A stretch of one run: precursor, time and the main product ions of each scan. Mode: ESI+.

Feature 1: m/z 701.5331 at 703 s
>50%: m/z 701.5344
4-15%: m/z 613.4794 445.2871 419.2772 383.3161 319.2215 293.2078
<4%: m/z 699.5211 615.4983 614.4866 591.5003 587.4579 585.4567 577.4319 531.4063 529.3835 501.3520 475.3350 473.3268 446.2954 423.3118 422.2953 421.2888 409.3289 405.2980 381.2964 322.2377 321.2401 320.2251 295.2261

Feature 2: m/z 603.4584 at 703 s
>50%: m/z 603.4610
4-15%: m/z 601.5271 465.3940 439.3718 437.3625 411.3427 355.2821 327.2513 321.1992 299.2244 155.1435 127.1103

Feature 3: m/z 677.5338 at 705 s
>50%: m/z 677.5330 675.5181
4-15%: m/z 589.4795 419.2766 383.3162 293.2089 265.1765

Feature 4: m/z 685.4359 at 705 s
>50%: m/z 685.4368
<4%: m/z 382.3098

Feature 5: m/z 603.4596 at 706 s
>50%: m/z 603.4595
4-15%: m/z 487.3718 466.4001 465.3957 437.3616 321.2018 299.2214
<4%: m/z 493.4309 488.3793 460.3504 459.3434 431.3177 411.3421 409.3344 383.3198 381.3010 353.2714 300.2281 265.2512 155.1416 127.1105 109.1041

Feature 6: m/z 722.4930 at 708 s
>50%: m/z 685.4368 663.4538 607.3922 551.3324 495.2647
15-50%: m/z 686.4423 664.4602 608.3938 552.3336 496.2718
4-15%: m/z 665.4555 609.3998 577.4473 439.2043

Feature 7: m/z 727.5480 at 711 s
>50%: m/z 727.5499
15-50%: m/z 685.4351 319.2248
4-15%: m/z 686.4408 640.4988 639.5027 446.2962 445.2892 409.3333
<4%: m/z 725.5267 703.4418 687.4442 641.5153 617.5089 577.4482 563.4600 447.3083 423.3191 410.3327 321.2372 320.2259 279.2291

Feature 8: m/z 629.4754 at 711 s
>50%: m/z 629.4758
4-15%: m/z 563.4615 519.4414 491.4070 353.2639 349.2315
<4%: m/z 564.4652 513.3895 492.4119 437.3608 429.2964 407.3071 347.2209 327.2510 325.2367

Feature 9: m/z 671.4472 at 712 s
>50%: m/z 603.4604
15-50%: m/z 604.4671 419.2726 383.3130 293.2080
4-15%: m/z 605.4666 587.4713 521.4528 515.4097 493.4258 369.3030 325.2303 153.0529 109.1003

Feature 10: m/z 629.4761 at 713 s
>50%: m/z 629.4760
4-15%: m/z 541.4230 520.4490 519.4410 407.3120 349.2320 327.2499
<4%: m/z 563.4657 542.4304 491.4154 430.3007 429.2948 409.3288 408.3148 353.2745 350.2379 347.2166 329.2600 328.2575 326.2374 183.1717 109.1009 95.0833

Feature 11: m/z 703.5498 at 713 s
>50%: m/z 703.5485 701.5339
4-15%: m/z 613.4840 383.3162 319.2225 293.2063

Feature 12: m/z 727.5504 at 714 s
>50%: m/z 727.5509
15-50%: m/z 685.4368 319.2222
4-15%: m/z 687.4419 686.4376 639.4969 589.4797 445.2894
<4%: m/z 641.5111 640.5076 611.4658 603.4603 601.5205 591.4858 447.3067 411.3504 410.3312 409.3269 321.2391 320.2265 317.2093

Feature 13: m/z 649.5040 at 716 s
>50%: m/z 649.5026
15-50%: m/z 517.4202 495.4418
4-15%: m/z 647.4891 518.4229 496.4443 421.2886 393.2610 327.2520 299.2167 183.1741 155.0677
<4%: m/z 591.4697 449.3240 355.2787 300.2216

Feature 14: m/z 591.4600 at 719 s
>50%: m/z 591.4605 310.3087
15-50%: m/z 589.4744 327.3361
4-15%: m/z 588.5523 369.3032 327.2502 311.3170 309.3275
<4%: m/z 475.3755 425.3594 328.3372 155.1419

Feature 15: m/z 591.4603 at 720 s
>50%: m/z 591.4602
15-50%: m/z 589.4801 310.3091
4-15%: m/z 481.4267 453.3965 397.3318 327.3349 327.2535 311.3126 155.1409
<4%: m/z 503.4109 482.4250 475.3730 425.3591 419.3106 383.3144 369.3010 349.2335 341.2669 313.2341 309.3239 299.2251 95.0825

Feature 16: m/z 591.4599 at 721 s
>50%: m/z 591.4592
15-50%: m/z 589.4819
4-15%: m/z 481.4214 453.3940 397.3298 369.2992 349.2363 327.2545 310.3096
<4%: m/z 503.4100 482.4228 475.3721 454.3934 419.3119 411.3433 406.3009 398.3293 370.3032 355.2818 341.2696 328.2563 327.3314 313.2352 309.3285 299.2231 183.1756 155.1381 109.1001

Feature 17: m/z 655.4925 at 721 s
>50%: m/z 655.4930
15-50%: m/z 589.4822
4-15%: m/z 591.4583 590.4883 567.4408 545.4525 427.2805 405.3005 377.2644 356.2906 355.2817
<4%: m/z 546.4623 378.2689 211.2026

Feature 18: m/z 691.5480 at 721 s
>50%: m/z 691.5496
15-50%: m/z 689.5313
4-15%: m/z 603.4948
<4%: m/z 369.3000

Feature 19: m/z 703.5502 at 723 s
>50%: m/z 703.5510 701.5341
4-15%: m/z 587.4664 383.3120 321.2407 319.2254 293.2072
<4%: m/z 613.4810 531.4030 475.3376 445.2910 411.3530 322.2421

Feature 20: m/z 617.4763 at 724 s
>50%: m/z 617.4786 615.5818
15-50%: m/z 615.4982 540.0132
4-15%: m/z 507.4442 479.4063 478.0013 423.3469 393.9734 313.2361

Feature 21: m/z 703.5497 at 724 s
>50%: m/z 703.5508
15-50%: m/z 701.5359
4-15%: m/z 587.4687 475.3371 383.3165 321.2387 319.2197 293.2053
<4%: m/z 700.5059 615.4991 588.4733 532.4097 447.3073 411.3582 384.3264 322.2439 294.2157 265.1798 95.0843

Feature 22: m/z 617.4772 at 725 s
>50%: m/z 617.4750 615.5788 615.4939
4-15%: m/z 558.0121 540.0021 477.9822 455.9881 313.2371

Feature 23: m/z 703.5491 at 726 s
>50%: m/z 703.5488
4-15%: m/z 701.5325 587.4646 447.3030 321.2397 293.2088
<4%: m/z 615.4937 589.4799 588.4683 565.4855 560.4370 559.4424 531.4018 505.3860 503.3703 475.3378 448.3124 411.3516 407.3062 405.2966 383.3177 323.2553 322.2433 294.2119

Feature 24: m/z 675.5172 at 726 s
>50%: m/z 675.5185
15-50%: m/z 571.4703 549.4881
4-15%: m/z 673.5027 615.4990 572.4738 550.4925 327.2500 263.1620 127.0357 80.9466
<4%: m/z 393.2643 381.3024

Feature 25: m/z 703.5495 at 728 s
>50%: m/z 703.5500
4-15%: m/z 701.5352 587.4676 447.3066 321.2392 293.2073
<4%: m/z 616.4938 615.4978 589.4602 588.4734 565.4777 560.4349 559.4419 533.4195 532.4049 531.3983 503.3795 475.3371 449.3192 448.3130 425.3176 412.3522 411.3471 405.2963 384.3150 383.3138 323.2549 322.2419 295.2234 294.2135 211.2025 99.0785 95.0856

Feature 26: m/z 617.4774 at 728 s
>50%: m/z 617.4765
15-50%: m/z 615.5796
4-15%: m/z 615.5001 539.9938 529.4188 508.4436 507.4374 395.3160 369.3017
<4%: m/z 409.3328 375.2394 313.2336

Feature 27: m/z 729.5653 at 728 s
>50%: m/z 729.5652
15-50%: m/z 727.5490
4-15%: m/z 686.4413 685.4338 613.4810 592.4634 591.4595 447.3060 321.2386 293.2073
<4%: m/z 687.4404 641.5029 620.4781 619.4669 437.3568 409.3258 319.2175 317.2013 294.2115

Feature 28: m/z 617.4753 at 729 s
>50%: m/z 617.4760
15-50%: m/z 615.5820
4-15%: m/z 615.4973 558.0200 529.4221 508.4388 507.4409 369.2982 353.2677 313.2364
<4%: m/z 540.0064 477.9886 395.3179 327.2522

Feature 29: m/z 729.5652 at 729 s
>50%: m/z 729.5663
4-15%: m/z 727.5493 685.4386 613.4835 447.3074 321.2386 293.2065
<4%: m/z 687.4440 686.4446 663.5168 642.5089 641.5206 619.4639 614.4836 593.4716 592.4658 591.4627 475.3387 459.3445 449.3215 448.3108 437.3607 425.3275 409.3297 322.2419 319.2241 317.2099 295.2206 294.2118

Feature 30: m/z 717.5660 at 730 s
>50%: m/z 717.5654
15-50%: m/z 715.5517
4-15%: m/z 629.5105 383.3133
<4%: m/z 461.3194 319.2232

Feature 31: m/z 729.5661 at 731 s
>50%: m/z 729.5652
4-15%: m/z 727.5504 641.5135 447.3083 321.2394 293.2066
<4%: m/z 687.4480 686.4409 685.4317 643.5244 642.5151 619.5245 614.4880 613.4793 591.4800 529.3900 449.3206 448.3162 437.3595 431.3060 425.3242 410.3340 409.3304 322.2408 319.2202 317.2083 299.2562 99.0779

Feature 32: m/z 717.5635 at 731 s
>50%: m/z 717.5659
15-50%: m/z 715.5478
4-15%: m/z 629.5136 335.2538
<4%: m/z 461.3215 383.3138 319.2239 309.1988

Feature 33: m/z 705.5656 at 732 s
>50%: m/z 705.5649 703.5502
4-15%: m/z 615.4976 447.3066 383.3145 321.2412 293.2088

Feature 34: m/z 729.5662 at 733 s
>50%: m/z 729.5656
4-15%: m/z 727.5491 641.5101 447.3074 409.3341 321.2385
<4%: m/z 727.4559 686.4398 685.4375 643.5215 642.5210 620.5466 619.5280 619.4849 615.4913 614.4846 613.4814 591.4883 585.4515 501.3547 473.3238 449.3194 448.3082 437.3570 431.3116 426.3282 425.3207 411.3402 410.3318 323.2529 322.2404 320.2289 319.2233 295.2216 293.2071 149.1325

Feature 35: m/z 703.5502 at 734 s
>50%: m/z 703.5490
4-15%: m/z 615.4971 447.3063 383.3162 321.2383
<4%: m/z 701.5291 617.5085 616.4964 595.5267 590.4875 589.4802 587.4691 561.4531 477.3579 475.3402 449.3220 448.3094 439.3763 427.3384 420.2740 419.2761 412.3499 411.3481 409.3336 405.2974 384.3253 339.2886 323.2509 322.2423 295.2232 294.2081 293.2077 265.1774 239.2340 141.1258 109.0995

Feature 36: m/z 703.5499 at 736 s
>50%: m/z 703.5499
15-50%: m/z 321.2390
4-15%: m/z 615.4980 447.3086 383.3155
<4%: m/z 701.5303 618.5127 617.5092 616.4995 593.5143 590.4813 589.4777 587.4672 477.3505 450.3242 449.3228 448.3112 433.3293 425.3285 419.2739 412.3526 411.3442 405.2950 384.3190 323.2529 322.2421 295.2230 293.2072 265.1759 253.2495 239.2373 151.1460 141.1250 123.1164 95.0835 81.0672

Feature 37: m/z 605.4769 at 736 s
>50%: m/z 605.4769
4-15%: m/z 461.3609 439.3831 433.3273 412.3501 411.3497 383.3165 155.1414
<4%: m/z 603.4919 440.3778 377.2691 355.2819

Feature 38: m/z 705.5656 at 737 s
>50%: m/z 705.5658 703.5496
4-15%: m/z 617.5125 449.3250 447.3080 383.3140 323.2554 321.2387 293.2099
<4%: m/z 615.4991 411.3466 405.2960

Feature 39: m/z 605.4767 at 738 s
>50%: m/z 605.4763
4-15%: m/z 439.3790 433.3275 411.3487 405.2953 383.3144 355.2843 155.1402
<4%: m/z 489.3958 467.4098 461.3581 440.3824 434.3347 413.3538 412.3526 406.2932 384.3252 377.2657 357.2877 356.2893 349.2361 327.2487 211.2040 183.1698 156.1457 137.1303 127.1092 109.0989 99.0786 95.0878 85.1016

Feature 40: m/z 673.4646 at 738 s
>50%: m/z 605.4759
15-50%: m/z 606.4811
4-15%: m/z 607.4810 461.3603 439.3730 411.3479 383.3193

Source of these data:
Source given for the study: food metagenome
Instrument: maXis
This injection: material: Pandoro; food source: complex; method: C18 reverse phase UHPLC, maXis Impact HD, ESI positive, LC-MS/MS; extract: ethanol-water (19:1)
Study: GFOP - Food - Italy - Italy plate1
Keywords: food, Italy
Accession: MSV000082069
